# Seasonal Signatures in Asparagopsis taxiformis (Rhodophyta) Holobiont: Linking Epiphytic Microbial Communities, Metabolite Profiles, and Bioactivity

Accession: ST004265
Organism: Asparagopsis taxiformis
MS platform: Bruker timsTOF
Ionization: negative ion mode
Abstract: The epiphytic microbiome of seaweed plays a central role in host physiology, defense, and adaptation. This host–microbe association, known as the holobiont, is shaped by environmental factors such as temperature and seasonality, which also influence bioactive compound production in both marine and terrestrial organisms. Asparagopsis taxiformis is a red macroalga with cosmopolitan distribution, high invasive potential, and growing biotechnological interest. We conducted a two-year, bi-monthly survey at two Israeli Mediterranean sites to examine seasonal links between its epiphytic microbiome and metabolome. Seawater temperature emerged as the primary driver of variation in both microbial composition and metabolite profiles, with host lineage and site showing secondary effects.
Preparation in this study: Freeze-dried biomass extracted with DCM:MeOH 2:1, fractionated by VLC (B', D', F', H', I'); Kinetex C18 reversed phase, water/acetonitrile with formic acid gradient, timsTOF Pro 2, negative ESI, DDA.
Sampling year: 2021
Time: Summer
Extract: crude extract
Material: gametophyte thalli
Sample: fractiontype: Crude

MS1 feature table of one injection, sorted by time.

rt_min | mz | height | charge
11.36 | 101.9338 | 3.9e3 | -
11.36 | 367.3001 | 1.9e3 | -
11.39 | 135.8950 | 4.8e3 | -
11.39 | 519.3254 | 3.6e3 | -
11.42 | 115.9208 | 4.3e3 | -
11.51 | 695.4284 | 1.9e3 | -
11.56 | 666.2389 | 3.3e3 | -
11.56 | 668.2379 | 1.2e3 | -
11.58 | 154.9476 | 3.8e3 | -
11.58 | 383.3530 | 1.8e3 | -
11.58 | 234.9209 | 1.6e3 | -
11.58 | 174.9542 | 1.5e3 | -
11.58 | 144.9236 | 1.1e3 | -
11.60 | 288.2268 | 1.4e3 | -
11.62 | 314.8939 | 1.4e3 | -
11.63 | 468.4144 | 1.6e3 | -
11.65 | 973.5666 | 4.7e3 | 1
11.65 | 316.8899 | 2.1e3 | -
11.67 | 376.8565 | 2.8e3 | -
11.67 | 176.9496 | 2.6e3 | -
11.67 | 378.8521 | 2.0e3 | -
11.67 | 1055.5235 | 1.4e3 | -
11.69 | 318.8861 | 3.3e3 | -
11.69 | 416.8153 | 2.3e3 | -
11.69 | 199.8979 | 1.2e3 | -
11.71 | 238.8922 | 4.1e3 | -
11.71 | 356.8487 | 2.5e3 | -
11.71 | 100.9680 | 2.5e3 | -
11.71 | 180.9408 | 2.4e3 | -
11.71 | 119.9244 | 2.4e3 | -
11.71 | 216.8543 | 1.9e3 | -
11.71 | 298.8796 | 1.3e3 | -
11.72 | 278.8718 | 3.7e3 | -
11.72 | 240.9085 | 2.7e3 | -
11.72 | 259.1919 | 2.5e3 | -
11.72 | 239.9124 | 1.7e3 | -
11.72 | 701.3274 | 1.7e3 | -
11.74 | 237.9162 | 3.7e3 | -
11.74 | 354.8529 | 3.5e3 | -
11.76 | 277.8751 | 3.0e3 | -
